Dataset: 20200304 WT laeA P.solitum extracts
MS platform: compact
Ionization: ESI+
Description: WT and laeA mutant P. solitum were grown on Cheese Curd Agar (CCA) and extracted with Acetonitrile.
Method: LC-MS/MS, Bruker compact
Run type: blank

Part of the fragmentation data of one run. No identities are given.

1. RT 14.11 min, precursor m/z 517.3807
515.3868 100
515.2538 24
449.3181 20
396.6621 22
390.2591 18
342.1948 24
306.2691 24
303.0772 18
299.8201 20
243.8352 22
241.0421 24
235.9743 19
201.0041 36
170.1612 18
155.9819 19
149.0185 21
131.1096 22
129.0648 18
117.0327 24
116.1059 18
115.0754 21
114.1074 21

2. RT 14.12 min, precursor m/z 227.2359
145.9541 10
139.9893 13
130.9656 9
129.9696 13
128.9893 11
128.9685 19
128.9436 9
127.9728 19
126.9673 100
119.9743 12
118.9695 30
117.9806 36
116.9711 73
115.9598 8
112.9663 8
103.0916 10
102.9538 9
102.0893 10
100.9594 9
99.9683 30
98.9630 20
96.9380 8

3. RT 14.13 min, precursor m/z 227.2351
156.0043 16
130.9836 13
129.9693 16
128.9599 40
127.9801 27
126.9663 75
119.9758 23
119.0475 12
118.9641 36
118.9433 14
117.9919 11
117.9746 31
116.9721 100
111.0431 11
110.0052 10
102.0927 12
101.0578 13
100.9610 21
99.9688 21
98.9602 32
98.9365 14
97.9669 21

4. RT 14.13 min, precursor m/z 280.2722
240.2640 19
190.8765 7
149.1300 13
149.0213 17
139.1133 10
135.1170 39
133.0999 9
128.1041 14
125.0958 27
123.1135 9
121.1023 33
114.0894 32
111.1171 27
111.0802 41
109.1010 52
109.0648 10
107.0852 52
100.1078 12
100.0757 61
97.1011 100
97.0643 62
95.0864 91

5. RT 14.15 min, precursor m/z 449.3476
447.3669 63
447.3091 69
447.2368 37
436.3611 39
435.4337 31
435.3726 100
429.3846 43
427.7093 28
414.0375 35
408.2087 28
361.1772 31
348.7353 31
338.1699 28
308.7389 29
302.2529 28
254.0317 43
233.0644 35
199.0284 28
179.0277 29
177.1249 29
140.0623 31
95.0874 31

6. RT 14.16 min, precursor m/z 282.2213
282.2207 33
240.2662 8
211.1361 9
210.1239 11
149.1343 5
135.1152 19
134.0952 100
128.1060 8
125.0956 11
123.1142 7
121.1007 22
114.0910 20
111.1167 12
111.0795 23
109.1030 22
107.0853 29
100.1117 6
100.0758 38
98.1010 6
97.1012 62
97.0647 35
95.0853 55

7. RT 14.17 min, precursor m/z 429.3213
429.3199 100
427.2397 9
410.4481 2
316.1161 3
315.1981 2
315.1224 12
312.2923 3
311.2905 11
302.1343 2
301.1524 6
203.1300 5
189.0451 2
189.0132 7
186.0222 2
185.1185 5
172.0074 2
171.0035 3
167.0996 7
139.1113 8
121.1008 3
121.0657 2
109.0996 2

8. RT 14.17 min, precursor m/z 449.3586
447.3681 35
447.3013 100
432.3779 37
341.1968 30
337.2287 30
337.1654 75
312.8615 30
310.2086 29
295.2759 35
287.0421 38
269.0245 38
253.0565 36
225.9032 30
212.0509 32
184.0150 30
175.0130 34
167.9903 37
156.0866 46
142.0539 70
137.1273 32
133.9858 34
133.0812 36

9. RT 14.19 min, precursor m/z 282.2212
282.2213 41
240.2684 6
211.1348 11
210.1283 10
135.1116 10
135.1018 11
134.0961 100
133.1047 4
128.1080 6
125.0948 10
121.1014 21
114.0910 11
111.1160 11
111.0799 21
109.1000 16
107.0859 16
105.0713 5
100.1112 6
100.0762 27
97.1011 46
97.0651 24
95.0857 48

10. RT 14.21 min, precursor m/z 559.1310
559.1367 100
557.4395 7
557.3559 6
556.4188 7
495.9998 4
474.2601 4
431.7339 5
393.1009 5
358.0682 8
357.0720 10
356.0691 4
341.3593 4
302.0610 7
284.0544 5
283.0421 4
282.2803 10
282.0560 5
245.2288 6
225.0672 7
224.0562 7
190.9070 4
109.1039 6

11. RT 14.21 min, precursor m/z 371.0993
369.4227 96
369.2950 100
368.4238 82
339.2202 25
325.3292 38
324.3227 77
300.0616 20
299.0606 50
295.0695 15
286.0103 15
285.0071 92
282.0499 25
281.0478 28
268.0230 23
266.9957 75
198.0690 14
177.0128 15
174.1327 14
174.0154 15
149.0450 24
145.0161 23
126.0901 17

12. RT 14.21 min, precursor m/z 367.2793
367.2824 39
353.2350 9
349.2032 13
325.2756 9
324.3255 100
285.0107 10
266.9994 19
238.1409 9
223.1092 8
216.8822 12
212.1026 12
196.1677 8
187.0528 9
184.9859 9
184.8872 14
167.0418 9
142.1633 9
140.9968 10
114.1322 9
109.1004 12
107.0860 12
97.0987 9

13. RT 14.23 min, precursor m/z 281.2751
240.2691 18
211.1359 7
149.1309 10
135.1152 31
134.0963 58
128.1060 12
125.0967 20
123.1193 9
121.1006 37
119.0866 8
114.0910 34
111.1170 17
111.0800 50
109.1008 41
107.0854 57
100.1114 11
100.0758 66
98.1040 10
97.1010 100
97.0646 67
96.0857 9
95.0857 97

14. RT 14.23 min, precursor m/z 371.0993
369.4317 45
369.3016 40
368.4236 29
325.3295 14
324.3271 29
300.0672 14
299.0606 66
287.0088 17
286.0067 28
285.0065 83
283.2643 8
283.0228 8
282.0458 16
281.0535 56
268.9812 31
267.9965 30
266.9979 100
265.0209 14
250.9679 20
225.0428 13
149.0459 29
126.9669 8

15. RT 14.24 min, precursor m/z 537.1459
535.3363 22
408.7872 33
357.0696 49
356.0640 46
355.0696 100
336.8060 20
311.2997 17
301.0595 17
300.0658 16
299.0598 27
286.0131 15
285.0112 80
283.2708 16
283.0467 16
281.0525 23
267.0013 72
256.2577 55
254.2479 15
225.0546 28
223.0625 95
207.0398 17
133.0874 18

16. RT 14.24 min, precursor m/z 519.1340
517.3702 100
516.4072 4
415.0325 3
359.0168 3
344.9907 6
342.0314 3
341.0176 3
326.9646 6
300.0695 5
299.0610 17
284.0422 3
282.0617 6
281.0487 16
270.3098 5
225.0620 3
221.0822 7
200.0142 3
167.0576 6
149.0705 4
149.0442 4
148.0605 3
147.0639 11

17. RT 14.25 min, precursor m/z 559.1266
559.1279 100
557.4104 2
373.1264 2
359.0635 3
358.0631 6
357.0870 5
357.0587 3
356.0713 2
355.0647 2
301.0636 3
299.0649 2
285.0485 2
284.0581 3
283.0389 2
269.9936 2
269.0005 2
227.0389 2
226.0829 2
226.0583 2
225.0625 5
224.0732 4
223.0610 5

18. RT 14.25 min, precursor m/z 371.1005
369.4331 83
369.3040 79
368.4304 37
325.3312 39
324.3259 72
300.0574 21
299.0628 59
286.0074 19
285.0119 100
284.0441 18
283.0259 14
282.0472 27
281.0527 95
268.9959 19
268.9755 18
268.0146 24
266.9979 94
250.9692 35
168.0070 15
149.0426 29
107.0850 15
95.0846 15

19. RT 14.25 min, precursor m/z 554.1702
552.6332 19
551.6336 56
372.1076 6
371.1066 6
357.0793 15
356.0732 31
355.0689 97
341.0223 11
301.0606 6
300.0612 14
299.0579 44
286.0068 10
285.0089 34
283.0445 7
282.0488 9
281.0507 31
268.0000 6
266.9974 25
225.0428 15
224.0612 18
223.0638 100
207.0342 8

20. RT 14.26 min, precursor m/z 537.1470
535.3369 44
426.8098 30
408.7971 43
373.0702 34
356.0659 43
355.0812 85
318.7919 45
311.2981 50
299.0589 33
285.0162 47
284.2970 34
283.2804 42
283.2586 57
282.2969 75
282.2693 36
281.0542 62
266.9966 39
256.2625 100
247.2454 39
225.0424 32
223.0668 50
133.0902 35

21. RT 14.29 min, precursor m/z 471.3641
471.3632 100
469.3822 6
469.3368 11
349.0246 3
331.0748 2
329.1890 2
320.1581 3
314.2183 2
294.9101 2
277.2231 4
276.7885 2
254.1503 2
251.1259 3
230.0312 4
198.0713 3
174.9375 3
172.1129 3
165.0473 2
157.1557 2
132.0993 3
128.1072 2
122.0645 3

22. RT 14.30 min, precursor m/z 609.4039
609.4025 100
607.4506 9
607.4080 13
606.4649 8
563.4004 8
505.3266 8
447.2907 8
409.2609 8
330.8133 8
326.3036 8
318.2480 9
316.2262 14
311.3205 11
310.3441 10
310.3108 39
283.2641 33
282.2803 21
255.2292 10
233.1727 7
117.0904 14
101.0567 9
99.0807 9

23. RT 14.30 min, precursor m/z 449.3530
449.3578 100
447.3935 2
447.3567 3
447.3256 3
447.2663 3
447.1992 1
435.3652 4
431.3146 1
391.3755 1
367.1878 1
339.2067 1
337.2446 2
304.2520 1
250.1889 1
221.1711 2
197.0130 1
170.1155 1
167.9943 2
144.0698 1
133.0906 1
127.1114 1
119.0888 1

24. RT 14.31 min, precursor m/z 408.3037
406.2550 100
405.2497 8
336.9496 9
264.1178 9
256.0158 8
250.1808 52
239.0890 7
221.1741 12
221.1232 10
209.0871 8
178.1195 19
165.1186 10
160.1928 8
150.0318 7
149.0382 9
137.0777 9
134.0884 10
123.0699 9
121.1001 12
108.0417 13
107.0594 8
102.0901 10

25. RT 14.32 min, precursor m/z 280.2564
240.2693 18
149.1345 13
139.1116 8
135.1170 16
134.0954 14
128.1071 11
125.0983 18
123.1177 11
121.1006 23
119.0850 9
114.0920 45
111.1166 19
111.0818 45
110.0967 9
109.1005 49
107.0856 32
105.0720 12
100.1112 9
100.0758 60
97.1012 86
97.0648 60
95.0861 100

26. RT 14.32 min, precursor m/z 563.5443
561.3912 63
283.2907 26
282.2773 100
265.2531 25
247.2454 18
212.2057 6
165.1623 6
163.1464 7
156.1377 6
151.1452 6
149.1354 9
142.1191 5
137.1303 5
135.1161 11
128.1025 6
123.1155 6
121.1004 8
114.0934 6
111.1165 5
109.1009 10
101.0605 6
97.1011 14

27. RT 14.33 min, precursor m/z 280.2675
240.2682 12
149.1311 8
149.0226 7
135.1157 20
134.0948 13
128.1061 9
125.0947 9
123.1157 9
121.1026 28
114.1282 9
114.0910 28
111.1155 11
111.0802 26
110.0996 6
109.1009 31
107.0852 48
105.0711 11
100.1108 6
100.0757 49
97.1009 88
97.0648 58
95.0861 100

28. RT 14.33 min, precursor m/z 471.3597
471.3621 100
469.3814 4
469.3339 5
469.3038 9
397.1593 2
357.2759 3
321.0781 2
316.9451 2
282.7890 3
277.2141 3
254.2498 2
246.8379 2
202.0428 2
194.9818 4
191.1121 3
191.0885 3
172.0304 3
165.0876 2
135.1180 2
133.0977 3
129.9868 2
95.0852 2

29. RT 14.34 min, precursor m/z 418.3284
416.2995 32
404.1959 19
402.3327 13
312.9686 15
311.2947 15
293.1390 19
228.1767 14
221.9817 22
215.1786 15
208.0384 21
204.0567 15
198.1421 19
188.0218 17
180.0263 17
170.0187 13
167.9926 100
160.0100 17
158.0806 13
152.9935 16
149.0411 14
147.1219 18
146.9787 19

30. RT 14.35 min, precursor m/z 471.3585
469.4112 65
469.3627 91
469.3124 100
448.3372 34
382.1939 35
359.9697 36
344.2196 52
340.2828 37
339.2174 39
303.7527 39
301.1646 36
277.1464 41
252.1137 46
244.1091 42
231.8947 36
221.9479 34
213.1180 41
172.1111 41
169.0765 34
156.9898 35
128.1413 36
116.0533 40

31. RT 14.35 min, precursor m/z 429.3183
429.3165 100
427.3387 24
427.2812 2
427.2422 3
317.1215 2
316.1134 2
315.1183 6
312.3091 2
311.2906 15
309.2856 2
302.1480 2
301.1725 1
301.1386 4
203.1241 3
189.0160 6
174.0038 2
171.0048 2
167.1057 4
139.1089 4
127.1074 2
111.1175 2
97.0973 2

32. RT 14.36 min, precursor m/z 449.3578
447.3540 31
447.3155 32
447.2576 45
401.1099 34
337.2289 100
337.1593 49
270.0981 36
261.0715 28
261.0339 29
225.1181 29
223.0240 30
208.1071 43
201.0816 28
186.0781 30
170.0997 35
156.0731 31
140.1504 29
133.0854 28
125.0965 45
118.9433 31
113.0961 45
111.1156 41

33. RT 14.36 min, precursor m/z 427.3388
427.3385 100
425.2958 6
316.1221 9
315.1153 23
311.2904 12
302.1540 7
301.1430 22
251.1044 4
203.1317 10
202.0362 6
189.0164 28
185.1340 5
185.1125 13
171.1117 6
167.1052 24
156.0007 4
139.1126 9
127.1102 8
121.0981 10
111.1183 5
97.1015 6
95.0845 4

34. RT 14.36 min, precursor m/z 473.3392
473.3429 100
471.3618 24
471.2196 1
394.1498 1
337.1768 1
320.2953 1
316.8282 1
305.1610 1
303.2529 1
224.9800 1
220.1476 1
210.1174 1
196.0960 2
195.0887 1
191.1202 1
184.8845 1
172.1132 1
165.0226 1
154.0022 1
135.0003 1
129.9909 1
95.0834 2

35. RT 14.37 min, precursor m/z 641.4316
641.4310 100
639.6658 6
639.5983 5
639.4171 14
372.1568 5
358.2140 7
345.2422 10
341.2722 6
332.2133 10
318.2774 7
312.2987 13
311.2866 25
302.2475 6
283.2616 33
282.2868 6
251.2365 5
177.1104 8
175.1343 6
117.0929 11
115.0775 6
107.0896 6
99.0788 7

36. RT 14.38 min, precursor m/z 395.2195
200.9937 36
199.0183 41
195.0702 48
191.0017 26
189.0022 51
187.0183 32
186.9813 34
184.9856 55
181.0487 35
177.0038 34
175.0065 49
174.9870 55
173.0086 65
170.9944 100
160.9927 34
158.9959 70
145.0167 31
142.9922 30
140.9973 27
130.9965 31
126.9658 57
116.9715 74

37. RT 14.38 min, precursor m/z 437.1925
437.1931 100
333.1811 9
331.1784 13
256.2674 10
214.2118 21
209.0746 8
203.0217 12
200.9951 11
195.0704 9
189.0015 18
183.0042 8
181.0498 11
177.0072 14
175.0012 12
173.0262 28
160.9908 13
149.0189 12
141.9736 10
128.9640 11
127.1107 8
116.9750 8
97.9663 13

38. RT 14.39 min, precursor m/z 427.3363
427.3388 100
410.4482 4
390.3127 4
384.8393 3
316.1641 3
316.1165 4
315.1193 14
311.2940 5
302.1402 5
301.1437 16
203.1285 10
200.0455 4
189.0155 15
184.0260 4
170.9994 4
170.0495 3
167.1026 11
139.1084 5
127.1162 4
121.1118 4
97.0651 3
95.0838 3

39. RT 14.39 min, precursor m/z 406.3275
404.2364 4
391.2227 5
371.3639 4
339.9275 4
293.1263 8
266.1980 3
250.1751 5
227.0473 5
218.0531 4
196.1163 5
178.9927 5
171.0575 5
166.0267 4
165.0177 100
164.1010 4
149.0946 4
149.0264 10
128.9243 4
113.0951 4
107.0861 4
101.0600 4
95.0316 3

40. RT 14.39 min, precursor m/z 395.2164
209.0836 24
203.0205 41
199.0243 58
199.0028 45
191.0224 27
191.0004 45
189.0166 27
186.9775 36
185.0060 74
184.9884 51
176.9845 36
174.9930 95
173.0119 100
170.9967 64
167.0337 44
160.9862 39
158.9926 73
155.0403 33
142.9977 30
128.9598 36
126.9675 42
116.9706 27

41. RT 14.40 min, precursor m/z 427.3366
427.3357 100
425.2765 5
316.1242 2
315.1151 8
312.2876 2
311.3146 3
311.2883 4
302.1403 3
301.1443 12
292.2439 2
203.1248 4
189.0130 14
185.1606 2
185.1140 4
172.0048 2
170.9996 2
167.1033 4
149.0940 2
139.1107 8
127.1110 5
122.0599 2
121.1034 4

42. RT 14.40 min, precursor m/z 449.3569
449.3585 100
447.3181 11
447.2610 11
411.0645 11
359.2332 10
356.2006 10
347.1381 12
338.1612 11
337.2210 15
337.1589 14
335.0987 12
327.1534 17
291.0461 13
224.1235 10
209.0535 10
199.0907 10
195.1768 10
181.0102 10
142.0620 29
136.9098 10
128.1487 11
95.0850 10

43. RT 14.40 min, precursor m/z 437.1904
437.1936 100
367.2034 8
331.2043 9
313.1689 14
303.1392 10
199.0158 8
191.0263 12
189.0154 12
187.0045 9
185.0073 8
184.9878 8
184.0152 13
175.0064 14
173.0079 20
170.9924 17
160.9876 14
159.9981 7
158.9948 14
149.0262 8
141.9576 10
127.9926 10
97.9673 9

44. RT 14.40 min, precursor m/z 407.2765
407.2719 10
405.2951 17
405.2564 44
318.2317 2
266.1177 2
250.1805 3
242.9564 2
184.0382 3
167.0171 3
166.0194 14
165.0174 100
149.0264 4
120.9863 2
108.0447 2
95.0888 2

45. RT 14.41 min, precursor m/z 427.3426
427.3389 100
425.2474 3
316.1314 3
315.1194 13
311.2984 6
309.2832 3
301.1378 8
203.1300 4
191.0077 2
190.0370 2
190.0154 2
189.0144 12
186.1252 3
185.1158 6
184.0233 4
171.0077 3
167.1023 9
139.1107 15
127.1133 8
121.0989 3
116.0556 3
97.1080 3

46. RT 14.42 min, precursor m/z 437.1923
437.1935 100
331.1721 25
274.1253 12
273.0976 14
214.2164 27
203.0154 11
199.0251 13
196.0447 11
184.9815 14
184.0386 11
181.0133 12
175.0039 11
169.0280 12
166.9858 11
160.9950 10
159.9674 42
159.0020 22
157.0309 10
155.0614 11
145.1013 10
145.0189 16
97.9708 25

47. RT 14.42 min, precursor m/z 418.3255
316.2226 40
303.2551 46
302.2447 100
293.1432 40
257.0501 36
248.1470 36
245.1363 36
243.0549 53
227.0380 36
221.1129 38
220.9409 45
180.0443 35
168.0016 72
167.0096 51
163.1034 36
160.0073 47
151.1109 34
150.0578 48
148.0435 41
136.0902 35
127.0593 40
109.1040 49

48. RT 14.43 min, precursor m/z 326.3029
286.1466 2
285.2954 22
284.2929 100
245.8799 2
243.8800 3
235.8886 3
234.9062 2
233.9058 3
232.8677 2
230.8836 2
230.8607 5
220.8687 4
218.8799 2
215.8822 3
158.1528 2
116.1081 4
115.9609 3
102.0915 11
97.1057 4
95.0842 5

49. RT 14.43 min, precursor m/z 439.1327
437.3458 17
437.1939 100
367.1940 10
352.2373 14
352.1658 11
331.1083 10
316.1348 10
244.1414 11
214.2158 14
189.0288 20
188.0096 10
186.9711 10
186.2257 13
184.0171 10
181.0205 10
160.9859 17
159.9835 13
159.9640 13
141.9599 31
140.1511 18
134.9850 10
97.9713 14

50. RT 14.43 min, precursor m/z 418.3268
416.2450 54
302.2421 100
301.1218 47
291.2018 50
284.2874 56
283.2786 40
283.1138 40
274.2558 42
243.1753 45
232.8585 45
226.0483 44
214.9817 42
200.0341 40
196.1263 47
172.0030 57
167.9916 88
165.1201 51
160.9834 61
137.1308 42
121.0997 39
121.0319 40
119.0888 56

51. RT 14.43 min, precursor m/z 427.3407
427.3465 100
316.1374 8
315.1192 20
311.2954 9
310.0947 6
301.1433 14
220.0880 5
203.1241 6
190.0392 6
190.0215 6
189.0128 24
185.1357 6
185.1173 14
167.1057 11
159.9801 5
140.1135 8
139.1113 33
127.1097 8
121.0981 12
111.1277 5
97.1081 9
97.0656 8

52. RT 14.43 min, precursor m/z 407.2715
405.2622 100
390.2423 4
349.1783 3
348.1993 3
339.2000 4
335.2608 4
293.1451 6
250.1830 5
199.1004 4
196.1246 6
194.1003 3
185.9844 4
175.0730 3
173.0342 4
165.0185 52
151.1199 3
140.9749 3
133.0835 4
127.1154 4
119.0897 3
115.9656 5
111.0469 3

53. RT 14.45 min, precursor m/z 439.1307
437.3342 17
437.1909 100
315.1724 10
313.0483 8
279.1112 8
242.2668 9
231.0448 17
229.2661 8
229.1522 9
226.9229 8
214.2132 22
212.0408 8
201.9155 8
200.9946 8
197.0538 8
178.9976 9
172.1188 9
170.1198 10
170.0014 9
159.9747 15
141.9545 11
139.1506 8

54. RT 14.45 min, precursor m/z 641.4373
641.4327 100
639.6346 4
639.5907 10
639.5004 5
639.4388 7
638.6081 6
638.4081 4
627.4656 4
606.3885 8
526.6099 5
525.8495 4
461.2836 4
346.2177 4
331.2044 4
223.7998 4
215.1531 6
186.1240 8
175.1363 5
157.1012 5
133.0822 9
117.0933 15
97.0994 5

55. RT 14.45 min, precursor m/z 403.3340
401.2859 49
401.2658 44
385.3395 31
312.3034 29
299.3210 32
294.1459 36
293.1303 33
284.2637 49
283.2924 72
283.2627 100
196.1178 36
184.0253 26
183.0279 32
174.0961 26
149.0186 100
127.1093 26
125.0895 28
119.0673 31
109.1002 54
101.0581 29
97.0991 33
95.0872 51

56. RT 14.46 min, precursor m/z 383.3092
383.3086 100
340.3967 11
326.2169 15
318.2343 10
285.2896 11
284.2958 18
219.1796 10
201.9394 13
198.0592 16
198.0338 12
187.0031 14
186.0328 10
184.1745 10
183.9987 17
172.0105 11
158.0111 11
155.0002 10
143.0336 10
126.9654 11
116.0519 14
100.0741 13
95.0848 14

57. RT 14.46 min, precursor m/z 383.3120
383.3110 100
335.2098 11
235.9131 11
233.8709 11
208.0861 12
188.0315 14
186.0185 15
184.0228 40
182.0226 14
180.9859 10
176.0199 11
170.0116 18
161.1321 14
155.9947 11
153.0008 11
151.1397 12
144.0077 11
142.9973 15
130.0559 11
129.9675 12
117.0986 10
102.0728 11

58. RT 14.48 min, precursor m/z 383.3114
383.3122 100
368.4009 4
335.2041 4
294.3180 4
284.2993 5
231.0327 4
214.1905 4
211.9593 4
208.0856 5
200.0239 4
196.0137 4
194.0737 5
185.0426 4
184.0232 8
184.0005 12
174.0105 6
170.0150 9
167.9783 4
161.0000 4
153.0374 5
121.0667 4
114.0896 4

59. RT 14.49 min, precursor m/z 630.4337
628.7441 70
628.4495 99
628.4150 100
628.1841 24
628.0947 53
627.9163 27
627.4114 43
610.1034 25
447.2969 37
389.2410 43
334.2402 45
332.2216 32
319.2373 34
318.2332 58
313.1987 26
259.1394 25
175.1301 83
174.1245 24
133.0845 37
117.0903 41
115.0738 44
99.0823 24

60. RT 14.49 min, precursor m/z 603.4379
601.4913 33
525.3632 35
496.3196 59
467.8184 55
447.2855 39
438.2924 38
409.7606 64
409.2963 36
409.2658 35
389.2574 54
380.7548 30
380.2427 74
331.2071 35
322.1958 30
318.2329 40
233.1762 35
232.1072 32
175.1335 51
175.0648 33
157.1112 31
117.0911 100
115.0724 39
